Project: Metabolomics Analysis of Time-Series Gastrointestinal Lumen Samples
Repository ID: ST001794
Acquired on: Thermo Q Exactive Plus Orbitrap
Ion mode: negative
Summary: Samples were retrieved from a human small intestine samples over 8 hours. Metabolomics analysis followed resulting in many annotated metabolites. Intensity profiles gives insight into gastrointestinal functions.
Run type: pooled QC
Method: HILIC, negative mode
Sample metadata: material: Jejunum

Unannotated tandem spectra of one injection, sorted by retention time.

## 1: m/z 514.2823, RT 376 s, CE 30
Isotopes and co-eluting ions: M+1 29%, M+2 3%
masses <- c(514.2819, 514.4655, 514.4265, 514.1387)
heights <- c(100, 1, 1, 1)

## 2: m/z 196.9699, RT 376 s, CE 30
masses <- c(132.8333, 82.3384, 56.3109, 55.0091, 87.5857, 88.7879)
heights <- c(100, 93, 93, 88, 86, 84)

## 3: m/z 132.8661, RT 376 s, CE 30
masses <- c(132.8662, 50.4082, 67.4469, 69.7156, 98.6552, 129.3656)
heights <- c(100, 2, 2, 2, 2, 2)

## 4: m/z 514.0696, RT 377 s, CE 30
masses <- c(514.2822, 514.4625, 514.4265, 514.0980, 514.0517)
heights <- c(100, 1, 1, 1, 1)

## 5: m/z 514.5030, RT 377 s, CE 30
masses <- c(514.2822, 514.4636, 514.4269, 514.0482, 514.1002, 514.1391)
heights <- c(100, 1, 1, 1, 1, 1)

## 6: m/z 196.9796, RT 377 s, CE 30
masses <- c(172.9301, 116.8488, 55.3232, 128.2807)
heights <- c(100, 93, 89, 87)

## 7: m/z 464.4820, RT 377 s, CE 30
masses <- c(74.0231, 402.3000, 116.0716, 400.2849, 196.9812)
heights <- c(100, 10, 3, 3, 2)

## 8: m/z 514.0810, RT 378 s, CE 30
masses <- c(196.9803)
heights <- c(100)

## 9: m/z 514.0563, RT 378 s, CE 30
masses <- c(514.2824, 514.1009, 514.5143, 514.4647)
heights <- c(100, 1, 1, 1)

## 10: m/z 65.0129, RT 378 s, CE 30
masses <- c(65.0129, 50.6097)
heights <- c(100, 2)

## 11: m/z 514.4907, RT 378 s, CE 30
masses <- c(57.1417, 128.5664, 57.1453)
heights <- c(100, 37, 34)

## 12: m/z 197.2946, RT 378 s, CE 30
masses <- c(162.8383, 80.5469, 165.5608, 165.5168, 73.9907, 158.5880, 55.6374)
heights <- c(100, 45, 45, 42, 41, 40, 39)

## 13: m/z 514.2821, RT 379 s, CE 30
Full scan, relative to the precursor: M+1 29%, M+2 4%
masses <- c(514.2823, 196.9584)
heights <- c(100, 1)

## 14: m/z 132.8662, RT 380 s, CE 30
masses <- c(132.8661, 86.0677, 66.0676)
heights <- c(100, 1, 1)

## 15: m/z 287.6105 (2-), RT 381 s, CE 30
masses <- c(287.6106, 96.9585, 478.2615, 199.8629, 210.8896, 315.5124, 295.3777, 75.3965, 70.0100, 123.5703, 171.9987, 182.4391, 81.5918)
heights <- c(100, 26, 14, 5, 2, 2, 2, 2, 2, 2, 2, 2, 2)

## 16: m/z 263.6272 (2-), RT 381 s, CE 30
masses <- c(263.6271, 74.0231, 453.2303, 96.9587, 454.2341, 112.3430, 50.3583, 52.5076, 380.2249, 241.5131, 55.9212, 64.0029)
heights <- c(100, 79, 42, 20, 5, 3, 2, 2, 2, 2, 2, 2)

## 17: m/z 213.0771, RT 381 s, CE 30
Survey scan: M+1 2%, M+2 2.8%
masses <- c(213.0769, 64.9688, 149.1156, 147.0995, 63.9606, 197.9904, 141.0003)
heights <- c(100, 11, 10, 5, 2, 1, 1)

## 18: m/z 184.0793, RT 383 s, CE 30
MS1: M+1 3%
masses <- c(130.9854, 121.8698, 112.8597)
heights <- c(100, 88, 86)

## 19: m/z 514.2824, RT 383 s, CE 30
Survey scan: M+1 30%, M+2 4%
masses <- c(514.2823, 514.4647, 514.0475, 514.4269)
heights <- c(100, 1, 1, 1)

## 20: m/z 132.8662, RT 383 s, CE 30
masses <- c(132.8662, 75.0071, 62.0640, 64.9736)
heights <- c(100, 1, 1, 1)

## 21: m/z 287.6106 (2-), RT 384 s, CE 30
masses <- c(287.6105, 96.9585, 478.2624, 199.8592, 479.2635, 304.2190)
heights <- c(100, 39, 20, 2, 1, 1)

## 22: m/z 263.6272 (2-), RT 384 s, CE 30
masses <- c(263.6270, 74.0233, 453.2286, 505.1272, 96.9588, 59.7112, 91.3959, 209.2879, 165.8583, 78.5237, 70.3853)
heights <- c(100, 46, 29, 5, 5, 5, 4, 4, 4, 4, 4)

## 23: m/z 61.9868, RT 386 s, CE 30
masses <- c(61.9868, 53.9333)
heights <- c(100, 1)

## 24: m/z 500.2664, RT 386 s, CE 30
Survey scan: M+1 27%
masses <- c(500.2671, 464.3000, 172.1334, 243.8301)
heights <- c(100, 3, 1, 1)

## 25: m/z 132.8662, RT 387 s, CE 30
masses <- c(132.8661, 72.9914, 75.0065, 83.8709, 71.8926)
heights <- c(100, 1, 1, 1, 1)

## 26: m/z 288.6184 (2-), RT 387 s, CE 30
masses <- c(288.6183, 96.9585, 480.2765, 72.1527, 481.2825)
heights <- c(100, 12, 6, 1, 1)

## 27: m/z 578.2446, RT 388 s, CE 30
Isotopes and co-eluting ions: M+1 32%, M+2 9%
masses <- c(498.2876, 55.3646)
heights <- c(100, 3)

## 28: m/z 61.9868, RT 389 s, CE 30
masses <- c(61.9867)
heights <- c(100)

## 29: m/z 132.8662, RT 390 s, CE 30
masses <- c(132.8662, 75.0071, 72.9912, 62.0024, 88.0352, 59.0415)
heights <- c(100, 1, 1, 1, 1, 1)

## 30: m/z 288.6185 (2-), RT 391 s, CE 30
masses <- c(288.6185, 96.9585, 480.2769, 244.9380, 58.8735, 557.3975, 437.5617, 437.1306, 260.0591, 262.7448, 357.7043, 428.7193, 52.8417)
heights <- c(100, 18, 5, 3, 3, 3, 3, 3, 2, 2, 2, 2, 2)

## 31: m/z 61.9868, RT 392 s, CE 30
masses <- c(61.9867)
heights <- c(100)

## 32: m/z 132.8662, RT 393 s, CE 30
masses <- c(132.8661)
heights <- c(100)

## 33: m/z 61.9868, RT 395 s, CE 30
masses <- c(61.9868)
heights <- c(100)

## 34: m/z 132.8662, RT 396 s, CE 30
masses <- c(132.8662, 72.9915, 75.0070, 95.9129)
heights <- c(100, 1, 1, 1)

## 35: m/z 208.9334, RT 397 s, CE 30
masses <- c(142.9971, 165.0656, 108.0437, 51.9264, 131.9880)
heights <- c(100, 53, 51, 47, 46)

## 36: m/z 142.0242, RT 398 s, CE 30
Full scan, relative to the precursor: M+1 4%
masses <- c(71.0236, 62.5351, 78.6949, 65.5948, 101.5373, 97.0032, 106.6171, 105.5365)
heights <- c(100, 76, 71, 70, 69, 68, 67, 67)

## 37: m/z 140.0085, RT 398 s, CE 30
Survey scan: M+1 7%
masses <- c(97.0026, 136.9053, 85.5818, 63.7949)
heights <- c(100, 13, 12, 11)

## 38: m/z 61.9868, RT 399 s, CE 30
masses <- c(61.9868)
heights <- c(100)

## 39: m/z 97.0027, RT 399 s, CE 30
masses <- c(97.0030, 78.9576, 84.4320, 59.4343, 77.7266)
heights <- c(100, 36, 18, 18, 17)

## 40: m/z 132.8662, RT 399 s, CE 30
masses <- c(132.8662, 75.0072, 128.0142)
heights <- c(100, 2, 1)
